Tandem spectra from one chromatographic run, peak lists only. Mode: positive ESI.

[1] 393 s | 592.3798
124.082	7
133.091	6
153.090	6
253.143	8
262.154	7
301.227	7
311.261	12
312.265	10
321.165	9
413.371	8
417.318	8
467.245	6
479.348	6
551.332	21
552.337	8
553.353	7
554.877	9
555.866	6
589.382	24
590.372	9
590.446	16
592.381	100

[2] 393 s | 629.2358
105.032	12
107.083	9
109.102	9
121.095	10
145.100	7
153.051	9
205.208	7
207.107	9
261.108	76
262.111	13
277.146	8
287.082	15
317.165	8
319.201	10
349.164	7
409.128	46
410.129	19
443.361	8
507.197	39
508.205	10
627.414	15
629.232	100

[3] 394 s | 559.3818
113.096	4
139.071	3
167.067	3
178.096	3
178.115	4
188.105	4
195.123	3
279.188	4
283.167	3
284.907	3
287.241	5
329.216	5
333.167	4
343.232	4
428.683	4
450.228	3
468.269	5
501.351	4
552.487	3
557.367	6
557.404	4
559.381	100

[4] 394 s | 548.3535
111.082	2
159.117	2
180.076	2
223.129	3
249.099	3
263.142	2
295.235	2
309.199	2
311.252	2
313.210	4
323.204	2
347.211	2
349.260	2
414.274	2
487.314	2
511.365	2
522.284	2
533.280	2
544.830	2
545.345	11
546.349	10
548.354	100

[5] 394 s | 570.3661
97.070	8
109.104	8
150.076	8
167.136	8
193.117	8
259.118	8
343.221	8
363.243	8
396.241	8
404.906	8
409.230	9
455.263	9
545.323	8
549.011	13
567.344	14
567.389	15
567.540	8
567.587	8
568.023	8
568.367	16
568.409	18
570.367	100

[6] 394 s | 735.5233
109.100	1
151.108	1
153.063	1
167.074	1
234.074	1
247.132	2
273.162	2
285.131	1
331.202	2
347.213	2
363.074	1
441.123	1
502.503	1
519.312	1
545.331	1
621.424	2
717.439	1
732.460	1
732.956	2
733.445	2
733.452	6
735.522	100

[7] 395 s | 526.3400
127.109	2
177.174	2
245.151	2
247.168	2
261.141	3
279.276	2
313.207	2
327.223	2
329.208	4
330.964	2
387.251	6
393.208	2
413.268	2
465.296	2
474.805	2
483.327	2
509.392	2
523.341	2
523.853	2
524.359	4
524.825	2
526.339	100

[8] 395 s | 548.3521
225.085	4
245.137	5
251.121	4
269.008	4
275.118	5
277.196	5
321.240	9
335.223	6
337.239	6
355.225	5
405.255	5
445.267	10
461.322	6
508.999	5
511.273	6
523.643	5
545.341	25
545.397	13
546.354	21
546.394	14
546.400	17
548.353	100

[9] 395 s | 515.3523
59.923	3
133.081	3
174.075	3
181.086	4
213.129	5
221.123	3
227.131	4
287.145	4
289.187	4
291.161	3
371.259	3
385.268	3
398.273	3
399.288	4
439.292	4
455.313	3
481.399	3
495.333	4
496.345	3
512.335	4
513.350	34
515.354	100

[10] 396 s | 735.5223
151.111	1
163.109	1
279.153	1
325.279	1
331.206	1
341.188	1
389.226	1
409.288	1
437.215	1
445.271	1
447.274	1
505.339	1
547.369	1
549.341	1
563.373	1
698.271	1
731.425	1
731.481	1
733.448	1
733.481	1
733.494	1
735.522	100

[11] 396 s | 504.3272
108.097	1
133.833	1
159.124	1
161.094	1
185.095	1
233.108	2
233.129	1
235.131	1
245.238	1
265.128	1
285.242	1
293.214	2
299.218	1
309.245	1
321.258	1
421.192	1
477.313	1
501.305	1
501.375	4
502.322	1
502.375	2
504.326	100

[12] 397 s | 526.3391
60.981	4
125.063	4
229.112	4
234.086	4
258.161	5
261.144	5
264.161	4
275.157	5
297.178	6
313.213	5
314.213	4
387.248	10
411.237	6
413.271	7
443.318	5
444.267	4
450.358	5
471.302	4
509.380	5
522.457	4
523.344	5
526.339	100

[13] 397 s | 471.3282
98.950	48
125.095	46
132.084	43
135.055	51
148.047	52
151.072	44
159.084	50
164.053	43
181.049	44
197.131	43
200.132	54
202.117	100
202.165	58
234.153	43
237.218	44
245.048	43
273.096	45
285.203	42
331.250	47
372.189	45
397.252	43
469.313	43

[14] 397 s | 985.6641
91.064	8
119.086	5
155.143	7
167.080	8
173.129	7
184.074	5
271.155	7
289.185	5
366.244	5
423.196	5
427.208	13
491.341	5
513.351	7
517.344	7
563.383	7
659.404	6
660.973	5
669.157	6
724.940	6
983.558	10
983.647	8
985.665	100

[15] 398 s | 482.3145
95.084	3
119.090	2
145.100	2
151.115	2
158.105	2
175.174	2
187.148	4
190.093	2
211.147	2
213.150	3
255.206	2
269.226	3
329.240	3
366.720	2
390.316	2
407.331	2
467.346	2
479.324	3
480.068	2
480.307	3
480.345	3
482.314	100

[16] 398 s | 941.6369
119.086	3
137.099	5
191.166	3
205.125	3
278.134	3
305.164	3
313.266	4
373.234	3
393.175	3
403.215	3
427.202	6
481.310	3
505.356	3
615.429	4
647.402	6
677.377	3
877.446	3
937.623	4
938.570	4
939.589	4
939.676	5
941.639	100

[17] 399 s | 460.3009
121.102	5
143.007	2
145.095	2
155.103	2
177.124	2
201.160	3
207.037	3
233.087	2
237.139	2
237.163	2
249.165	2
264.109	2
265.131	2
285.237	2
289.198	2
299.252	2
332.949	2
379.245	2
441.336	2
457.345	4
458.352	3
460.302	100

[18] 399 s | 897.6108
151.074	3
173.097	2
214.127	2
239.151	2
319.227	2
347.294	2
388.381	2
407.374	2
415.286	2
427.186	2
427.196	2
427.225	3
583.320	2
695.374	2
893.526	2
893.612	2
894.500	2
894.681	2
895.561	2
895.572	2
895.625	5
897.611	100

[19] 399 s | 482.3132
113.978	5
119.084	5
137.096	5
148.081	5
157.101	5
181.128	7
188.042	5
197.086	5
202.170	5
203.187	6
205.077	5
207.178	6
222.900	5
237.129	5
251.149	5
276.145	6
297.199	6
367.246	5
448.116	5
479.337	6
480.326	7
482.315	100

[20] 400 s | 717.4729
66.052	5
166.097	5
197.075	6
282.078	6
282.161	5
287.151	5
323.315	6
365.149	5
377.231	6
377.270	8
401.230	6
418.224	5
419.236	10
420.275	5
463.247	6
487.283	6
547.363	5
553.684	6
701.439	5
704.406	5
715.444	17
717.472	100

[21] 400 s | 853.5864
133.073	1
138.104	1
140.048	1
183.174	1
199.028	1
213.124	1
351.220	1
352.949	1
397.204	1
429.241	1
461.295	1
497.353	1
505.299	1
585.322	1
589.462	1
741.375	1
807.987	1
808.482	1
850.540	1
850.594	1
851.574	2
853.584	100

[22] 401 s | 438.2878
93.071	3
101.074	3
105.067	2
133.080	3
148.122	3
149.135	4
157.096	3
165.086	2
179.197	2
187.154	3
202.179	2
233.187	3
238.119	3
243.213	3
267.168	3
267.220	3
339.270	4
396.693	3
435.283	3
436.267	4
436.318	2
438.288	100

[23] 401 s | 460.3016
111.119	9
124.118	9
163.165	11
172.105	10
193.087	13
204.090	11
240.099	9
249.143	9
253.290	9
261.189	9
279.273	10
303.228	9
315.345	9
355.204	13
375.174	10
389.290	9
443.344	11
457.344	10
458.105	10
458.296	13
458.353	16
460.301	100

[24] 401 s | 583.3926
118.096	3
155.143	3
187.143	3
217.152	3
221.217	3
281.183	3
309.157	3
355.329	3
367.199	4
379.196	3
441.265	3
485.572	3
515.401	3
565.344	3
567.355	4
580.350	4
581.323	4
581.334	5
581.370	5
581.386	4
581.402	5
583.391	100

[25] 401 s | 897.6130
103.014	9
132.109	9
156.097	9
215.021	9
239.062	9
321.159	10
324.177	9
349.190	9
431.202	9
451.215	9
551.341	11
569.333	10
641.443	9
660.400	9
714.841	9
755.526	9
852.592	9
893.618	38
894.541	11
894.614	37
895.608	27
897.607	100

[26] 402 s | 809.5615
125.098	1
138.100	1
184.075	4
239.090	1
261.123	1
286.987	1
294.164	1
359.213	1
445.281	1
467.305	1
543.367	1
691.768	1
693.832	1
805.520	1
806.461	1
806.535	1
807.371	1
807.523	2
807.611	1
807.769	1
808.026	1
809.562	100

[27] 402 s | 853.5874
141.149	4
162.126	4
184.069	7
201.132	4
225.115	4
227.126	7
240.134	4
272.148	4
389.303	4
403.304	4
428.495	4
503.307	4
508.249	4
508.316	4
511.337	4
655.373	5
795.493	4
827.856	4
850.508	8
851.537	13
851.589	9
853.585	100

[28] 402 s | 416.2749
160.117	8
166.897	8
184.074	7
189.140	8
195.121	8
199.057	8
207.147	9
210.151	12
231.133	10
236.206	8
257.189	8
259.166	8
290.275	7
291.289	8
333.171	10
351.264	8
353.290	7
398.249	8
413.211	8
413.329	8
414.341	8
416.275	100

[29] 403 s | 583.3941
120.100	3
127.075	3
145.067	3
163.077	4
172.855	3
200.152	4
211.100	4
267.156	6
289.145	3
325.658	5
361.179	3
391.307	5
430.378	4
485.267	3
520.329	3
547.829	4
580.359	3
580.398	5
581.357	8
581.393	7
581.870	3
583.392	100

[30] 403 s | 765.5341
107.049	1
125.057	1
126.066	1
135.118	1
149.125	1
216.192	1
269.824	1
355.318	1
422.273	1
423.229	1
492.287	1
507.285	1
536.007	1
554.015	1
607.377	1
615.422	1
761.480	1
762.467	1
763.531	1
763.770	1
764.003	1
765.535	100

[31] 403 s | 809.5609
105.069	3
125.004	5
131.092	2
163.142	2
175.111	3
184.074	14
211.126	2
229.175	2
245.170	3
295.224	2
296.220	2
353.238	2
365.161	3
370.220	3
483.315	2
540.306	3
563.357	3
803.053	2
805.527	3
806.493	3
807.515	5
809.560	100

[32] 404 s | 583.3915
102.034	3
162.108	3
175.153	4
185.011	3
209.117	3
243.932	3
269.191	5
297.126	5
311.862	4
331.247	4
383.226	4
457.064	4
465.305	3
466.305	3
547.354	4
580.338	4
580.674	6
581.351	8
581.405	6
581.730	3
581.881	4
583.392	100

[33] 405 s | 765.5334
142.938	2
143.105	1
163.109	1
165.124	1
181.110	2
189.093	1
209.139	1
211.101	1
227.121	2
231.133	1
396.713	1
453.247	1
497.320	1
548.428	1
589.433	1
593.376	1
671.773	1
762.503	2
762.557	2
763.484	3
763.942	1
765.532	100

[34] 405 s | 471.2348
104.144	7
107.085	9
109.062	8
116.061	7
117.072	8
125.059	7
142.939	8
144.941	8
147.117	9
151.081	9
185.133	14
208.100	7
231.235	8
284.185	8
300.779	9
377.216	8
391.279	11
392.278	13
425.343	8
452.264	8
469.310	11
471.236	100

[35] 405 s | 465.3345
103.051	8
121.099	15
129.082	7
150.949	7
157.118	8
171.118	10
173.126	11
177.103	9
200.157	8
239.111	12
250.161	7
253.100	7
257.198	7
334.195	7
349.235	9
369.241	8
383.299	7
413.804	8
427.202	8
442.005	8
463.334	8
465.334	100

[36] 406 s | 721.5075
105.073	1
121.104	1
184.070	1
184.109	1
211.158	1
251.121	1
377.233	1
435.296	1
441.215	1
466.334	1
493.324	1
533.380	1
535.346	1
547.362	1
651.291	1
687.384	1
701.435	1
704.462	1
718.418	1
718.485	1
719.449	1
721.507	100

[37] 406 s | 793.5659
184.075	2
187.110	1
245.107	1
277.102	1
323.254	1
407.262	1
471.242	2
505.333	1
521.355	1
646.393	1
722.508	1
723.509	1
744.977	1
753.473	1
768.483	1
769.492	1
769.813	1
777.522	1
790.491	2
791.241	1
791.519	2
793.563	100

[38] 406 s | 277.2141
83.093	5
89.908	6
94.004	8
94.067	5
97.972	4
106.062	5
107.066	5
107.088	6
130.891	4
132.056	5
134.056	18
135.064	7
136.975	4
150.053	54
151.063	100
152.067	8
166.083	37
202.120	5
236.092	5
242.933	5
261.140	5
263.186	4

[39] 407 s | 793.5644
139.071	1
147.118	1
184.072	1
197.127	1
203.136	1
337.208	1
389.252	1
447.292	1
461.337	1
465.338	1
475.317	1
485.343	1
505.333	1
507.302	1
515.281	1
621.413	1
680.455	1
790.480	1
790.519	1
791.477	1
791.549	1
793.565	100

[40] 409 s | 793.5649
184.078	2
265.128	1
373.241	1
389.252	1
505.348	1
509.279	1
516.262	1
563.368	1
659.446	1
754.475	1
790.580	1
791.511	1
791.612	1
791.917	1
793.564	100

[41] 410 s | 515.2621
123.079	4
142.936	11
147.119	4
243.070	4
257.156	4
265.144	4
335.141	4
344.170	4
391.283	5
395.308	10
397.269	14
398.278	8
399.281	4
411.303	6
412.378	5
430.299	4
430.340	5
435.309	5
439.289	6
455.319	4
513.349	10
515.260	100

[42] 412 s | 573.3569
124.076	5
157.106	4
163.071	4
174.146	4
201.081	4
245.117	4
251.162	4
261.106	5
261.149	6
363.214	5
382.300	4
429.264	6
439.254	6
491.330	4
548.754	6
549.323	4
557.804	5
569.860	6
570.368	6
571.349	9
571.404	13
573.357	100

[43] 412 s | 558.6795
147.068	4
177.116	5
239.091	4
261.146	8
287.122	4
319.225	4
368.161	3
439.342	9
443.271	4
479.332	4
479.400	5
480.337	4
525.846	4
538.638	3
555.289	10
555.363	5
555.797	8
556.290	4
556.361	6
556.682	4
556.804	4
558.683	100

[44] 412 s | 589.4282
126.064	6
155.109	6
161.099	5
195.103	5
202.154	5
219.084	5
251.070	5
291.190	11
291.221	6
297.251	6
315.163	7
317.171	7
387.245	5
411.365	14
420.309	5
475.369	5
557.330	5
587.338	6
587.382	11
587.436	11
587.681	5
589.426	100

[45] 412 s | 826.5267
171.097	3
178.115	3
193.117	3
367.193	4
397.203	3
482.366	3
499.366	3
531.330	3
541.299	4
671.423	4
681.418	3
683.855	3
709.465	3
778.467	3
807.843	3
820.700	3
823.428	4
823.571	5
823.844	3
824.469	5
824.553	6
826.527	100

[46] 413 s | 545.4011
109.102	2
124.071	2
140.036	2
197.868	2
209.076	2
235.130	2
261.141	2
295.997	2
313.261	2
319.230	2
335.257	3
376.200	2
377.320	2
396.182	2
408.341	2
502.730	2
511.842	3
543.310	2
543.392	3
543.457	2
543.503	2
545.401	100

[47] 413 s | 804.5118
165.093	1
184.071	4
223.131	2
279.196	2
349.272	2
459.295	2
462.315	1
465.253	2
561.327	2
680.423	3
735.359	2
778.472	2
787.893	2
789.469	2
801.482	3
801.537	2
801.584	2
802.026	1
802.494	3
802.535	4
802.953	2
804.510	100

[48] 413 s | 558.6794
46.938	6
197.138	7
221.223	7
229.146	11
232.133	6
261.145	30
313.271	15
319.218	8
401.352	6
403.294	8
439.338	7
468.320	6
479.338	8
479.396	7
555.296	10
555.349	8
555.398	8
555.795	20
556.318	10
556.379	8
556.997	10
558.680	100

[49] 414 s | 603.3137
135.111	3
142.940	8
195.062	3
221.072	5
239.084	4
265.103	3
272.945	3
315.200	3
325.208	3
389.250	3
395.326	4
439.333	3
445.300	3
447.287	6
479.324	4
483.363	17
487.329	4
523.347	6
600.447	4
601.382	10
601.436	4
603.315	100

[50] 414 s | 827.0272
160.018	11
195.098	16
397.810	13
425.287	22
471.294	16
473.307	19
485.286	14
533.268	13
543.330	13
771.483	14
792.991	16
797.505	12
804.585	12
823.003	15
823.438	47
823.522	16
823.557	39
824.446	33
824.537	31
824.576	32
825.462	15
827.025	100

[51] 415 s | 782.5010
116.070	1
155.101	1
159.903	1
188.113	1
197.122	1
201.159	1
243.163	1
255.177	1
285.121	1
371.233	1
421.250	1
423.317	1
425.294	2
429.305	1
588.940	1
774.904	1
779.426	5
779.515	3
780.177	1
780.415	3
780.511	2
782.500	100

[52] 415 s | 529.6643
181.092	5
203.919	5
221.148	5
233.116	10
234.114	7
258.024	5
287.185	5
313.209	6
313.281	7
319.219	5
321.234	5
323.257	7
337.232	5
397.265	10
503.922	5
509.701	6
516.068	5
526.399	5
527.062	7
527.330	5
527.397	6
529.664	100

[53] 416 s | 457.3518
97.100	3
98.982	3
123.117	4
127.030	4
130.074	3
149.092	3
159.124	3
162.136	3
163.084	3
165.833	3
173.085	3
175.150	5
191.180	3
199.029	3
215.182	3
221.215	3
257.118	3
282.232	3
296.255	3
353.103	3
395.376	3
457.351	100

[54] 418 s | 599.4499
91.055	3
93.069	2
107.097	4
117.068	2
131.083	3
136.990	3
159.122	2
183.102	2
211.089	2
215.071	2
263.154	2
293.090	2
341.072	2
409.269	3
436.181	2
458.025	2
475.322	4
487.337	3
503.327	4
596.405	4
597.399	6
599.448	100

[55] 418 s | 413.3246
106.076	6
107.088	12
109.104	6
119.081	7
143.084	5
148.134	7
149.101	5
159.119	6
160.129	5
178.966	6
195.121	5
197.075	5
207.121	6
233.230	6
239.041	5
245.027	5
262.261	7
296.255	5
299.226	4
351.089	5
374.268	6
413.323	100

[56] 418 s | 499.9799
152.027	12
171.099	12
207.101	8
226.954	10
227.119	11
245.195	8
271.132	9
324.159	10
355.405	8
381.211	8
381.279	27
382.286	10
424.287	11
444.308	13
465.346	9
470.950	10
480.347	11
481.355	17
496.824	14
497.359	58
498.363	40
499.982	100

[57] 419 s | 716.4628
325.273	1
369.297	1
633.456	1
634.452	1
647.450	1
650.744	1
675.486	1
712.934	1
713.456	1
713.972	1
714.469	1
716.461	100

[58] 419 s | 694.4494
177.114	1
221.137	1
275.207	1
337.106	1
549.417	1
581.231	1
675.411	1
675.755	1
690.428	1
691.081	1
691.370	9
691.458	1
691.467	2
691.496	2
692.372	5
692.459	1
692.904	1
694.449	100

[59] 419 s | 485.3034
122.108	13
161.130	13
170.978	14
191.188	13
201.094	14
233.169	13
233.193	14
245.145	16
300.262	15
319.211	13
335.247	14
367.299	18
372.708	15
443.319	20
467.349	17
469.340	13
481.824	13
482.322	18
482.369	15
483.299	20
483.381	31
485.307	100

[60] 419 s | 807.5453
107.047	2
163.115	2
184.070	2
259.246	2
357.142	2
419.259	2
508.320	3
551.297	5
551.359	2
552.308	2
660.999	2
690.079	2
714.082	2
735.382	2
736.396	2
739.454	2
804.489	3
804.506	2
805.506	2
805.556	3
805.565	3
807.542	100

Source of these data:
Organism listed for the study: Homo sapiens
Instrument: maXis
Study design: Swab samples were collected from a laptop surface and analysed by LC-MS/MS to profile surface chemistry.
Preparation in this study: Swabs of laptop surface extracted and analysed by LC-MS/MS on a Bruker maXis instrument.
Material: laptop surface swab
Setting: laptop surface
Study: laptop v3
